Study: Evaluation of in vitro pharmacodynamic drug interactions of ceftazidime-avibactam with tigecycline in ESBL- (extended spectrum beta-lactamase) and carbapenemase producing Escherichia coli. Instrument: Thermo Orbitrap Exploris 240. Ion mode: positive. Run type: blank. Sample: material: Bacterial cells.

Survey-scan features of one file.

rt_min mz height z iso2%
8.24 340.2228 6.9e4 - -
8.24 255.1337 6.8e4 - -
8.24 273.1268 6.7e4 - -
8.24 338.3414 6.7e4 - -
8.24 283.1648 6.4e4 - -
8.24 288.1914 6.3e4 - -
8.24 202.1072 6.2e4 - -
8.24 338.2071 6.1e4 - -
8.24 367.2014 6.1e4 - -
8.24 286.1758 5.9e4 - -
8.24 299.1599 5.6e4 - -
8.24 204.1228 5.1e4 - -
8.24 188.0916 4.7e4 - -
8.24 234.1527 4.5e4 - -
8.24 261.1442 4.5e4 - -
8.24 190.1073 4.4e4 - -
8.24 212.1109 4.3e4 - -
8.24 116.0538 4.1e4 - -
8.24 139.0500 3.7e4 - -
8.24 133.0606 3.6e4 - -
8.24 141.0657 3.5e4 - -
8.24 234.1122 3.4e4 - -
8.25 262.8876 8.1e5 - -
8.25 144.0653 3.7e5 1 -
8.25 395.1568 1.8e5 - -
8.25 281.1485 1.4e5 - -
8.25 116.0733 1.1e5 - -
8.25 342.2383 1.0e5 - -
8.25 176.0915 9.2e4 - -
8.25 302.2071 8.9e4 - -
8.25 217.1181 8.1e4 - -
8.25 341.2068 7.8e4 - -
8.25 314.2070 7.0e4 - -
8.25 305.1492 6.9e4 - -
8.25 275.1058 6.4e4 - -
8.25 198.1316 6.3e4 - -
8.25 259.1110 5.9e4 - -
8.25 317.1491 5.8e4 - -
8.25 200.1109 4.3e4 - -
8.25 116.0750 4.2e4 - -
8.25 168.0766 4.1e4 - -
8.25 269.1493 3.8e4 - -
8.25 159.0762 3.6e4 - -
8.25 152.0704 3.5e4 - -
8.27 356.2176 9.4e4 - -
8.27 253.1180 5.6e4 - -
8.28 222.8789 4.5e5 - -
8.28 224.8758 1.5e5 - -
8.28 350.8217 7.0e4 - -
8.30 400.8270 1.1e6 - -
8.30 402.8241 1.1e6 - -
8.30 538.7984 1.0e6 - -
8.30 468.8143 9.5e5 - -
8.30 536.8015 8.8e5 - -
8.30 470.8112 8.2e5 - -
8.30 208.8908 7.3e5 - -
8.30 279.1311 6.0e5 1 -
8.30 303.2136 5.7e5 - -
8.30 528.7697 5.5e5 - -
8.30 664.7438 4.4e5 - -
8.30 596.7569 4.3e5 - -
8.30 460.7824 3.9e5 - -
8.30 299.9594 3.9e5 - -
8.30 265.1156 3.8e5 - -
8.30 247.1083 3.6e5 - -
8.30 274.8810 3.5e5 - -
8.30 458.7858 3.3e5 - -
8.30 404.8209 3.1e5 - -
8.30 334.8365 3.0e5 - -
8.30 594.7599 2.9e5 - -
8.30 526.7726 2.8e5 - -
8.30 530.7668 2.6e5 - -
8.30 394.7924 2.4e5 - -
8.30 472.8080 2.2e5 - -
8.30 598.7537 2.1e5 - -
8.30 462.7794 1.9e5 - -
8.30 276.8780 1.7e5 - -
8.30 264.8523 1.5e5 - -
8.30 301.9565 1.4e5 - -
8.30 276.2046 1.3e5 - -
8.30 287.0975 1.1e5 - -
8.30 301.1131 9.3e4 - -
8.31 614.8174 1.5e6 1 68
8.31 480.8400 1.4e6 - -
8.31 342.8684 1.3e6 - -
8.31 682.8046 1.1e6 1 61
8.31 309.9883 9.3e5 - -
8.31 344.8654 8.6e5 - -
8.31 604.7888 7.7e5 - -
8.31 284.9097 7.4e5 - -
8.31 606.7857 6.7e5 - -
8.31 818.7790 5.4e5 1 71
8.31 188.0292 4.7e5 - -
8.31 752.7888 4.4e5 - -
8.31 886.7662 4.0e5 - -
8.31 162.9976 4.0e5 - -
8.31 242.0009 3.5e5 - -
8.31 184.9795 2.9e5 - -
8.31 808.7504 2.8e5 - -
8.31 377.9758 2.8e5 - -
8.31 164.0292 2.6e5 - -
8.31 888.7633 2.4e5 - -
8.31 550.8240 2.4e5 - -
8.31 513.9505 2.3e5 - -
8.31 210.0500 2.2e5 - -
8.31 252.9670 2.2e5 - -
8.31 503.9215 1.4e5 - -
8.31 744.7574 1.3e5 - -
8.31 150.9321 1.3e5 - -
8.31 686.7991 1.3e5 - -
8.31 324.0038 1.2e5 - -
8.31 320.9542 1.0e5 - -
8.31 496.8248 9.7e4 - -
8.31 253.1530 8.4e4 - -
8.31 273.1182 8.0e4 - -
8.31 794.8136 7.9e4 - -
8.31 329.9967 7.0e4 - -
8.31 292.1629 6.8e4 - -
8.31 278.1473 5.2e4 - -
8.33 760.8206 1.5e6 1 32
8.33 750.7917 8.4e5 - -
8.33 828.8079 8.2e5 1 34
8.33 838.8366 7.8e5 1 -
8.33 160.0343 7.1e5 - -
8.33 134.0186 3.8e5 - -
8.33 148.9351 3.4e5 - -
8.33 896.7949 3.3e5 - -
8.33 296.0090 3.1e5 - -
8.33 286.9067 2.5e5 - -
8.33 162.0500 2.1e5 - -
8.33 194.0220 1.9e5 - -
8.33 231.0738 1.8e5 - -
8.33 640.8315 1.7e5 - -
8.33 312.0403 1.5e5 - -
8.33 876.7376 1.5e5 - -
8.33 162.0136 1.4e5 - -
8.33 228.4157 1.4e5 - -
8.33 62.9879 1.2e5 - -
8.33 298.0246 1.2e5 - -
8.33 242.9380 1.0e5 - -
8.33 552.7868 1.0e5 - -
8.33 898.7938 9.7e4 - -
8.33 80.9462 8.6e4 - -
8.33 428.8380 8.4e4 - -
8.33 388.9415 8.2e4 - -
8.33 431.9837 8.1e4 - -
8.33 731.8415 6.5e4 - -
8.33 313.1154 6.1e4 - -
8.33 276.1315 5.6e4 - -
8.35 770.8493 1.2e6 1 -
8.35 64.0156 8.9e5 - -
8.35 698.7898 1.3e5 - -
8.35 273.1319 1.2e5 - -
8.35 581.9374 1.2e5 - -
8.35 878.7351 1.2e5 - -
8.35 247.1048 7.4e4 - -
8.35 131.1289 6.9e4 - -
8.35 178.0608 6.4e4 - -
8.35 177.1020 4.4e4 - -
8.36 176.0656 4.1e5 - -
8.36 494.8282 2.1e5 - -
8.36 269.9934 1.8e5 - -
8.36 562.8154 1.8e5 - -
8.36 630.8024 1.6e5 - -
8.36 120.0030 1.3e5 - -
8.36 226.9052 1.2e5 - -
8.36 90.9646 6.7e4 - -
8.36 158.9368 5.2e4 - -
8.38 300.8950 7.2e5 - -
8.38 436.8697 4.1e5 - -
8.38 504.8570 3.3e5 - -
8.38 572.8442 2.5e5 - -
8.38 708.8188 1.1e5 - -
8.38 251.1364 9.7e4 - -
8.38 564.8125 8.9e4 - -
8.38 632.7999 8.4e4 - -
8.38 766.7772 6.6e4 - -
8.38 776.8069 6.3e4 - -
8.38 834.7647 4.6e4 - -
8.38 758.7452 4.3e4 - -
8.39 232.9077 7.3e5 - -
8.39 368.8824 4.2e5 - -
8.39 426.8410 2.7e5 - -
8.39 261.1306 5.6e4 - -
8.41 228.4187 1.1e5 - -
8.41 620.7738 7.6e4 - -
8.41 474.7707 3.4e4 - -
8.42 290.8662 3.1e5 - -
8.42 358.8536 2.3e5 - -
8.42 166.9161 1.4e5 - -
8.42 416.8122 1.2e5 - -
8.42 484.7995 1.0e5 - -
8.42 360.8505 1.0e5 - -
8.42 418.8092 8.4e4 - -
8.42 445.1177 4.0e4 - -
8.44 387.1587 4.7e5 - -
8.44 455.1459 2.6e5 - -
8.44 457.2765 1.9e5 - -
8.44 292.8632 1.2e5 - -
8.44 348.8248 9.0e4 - -
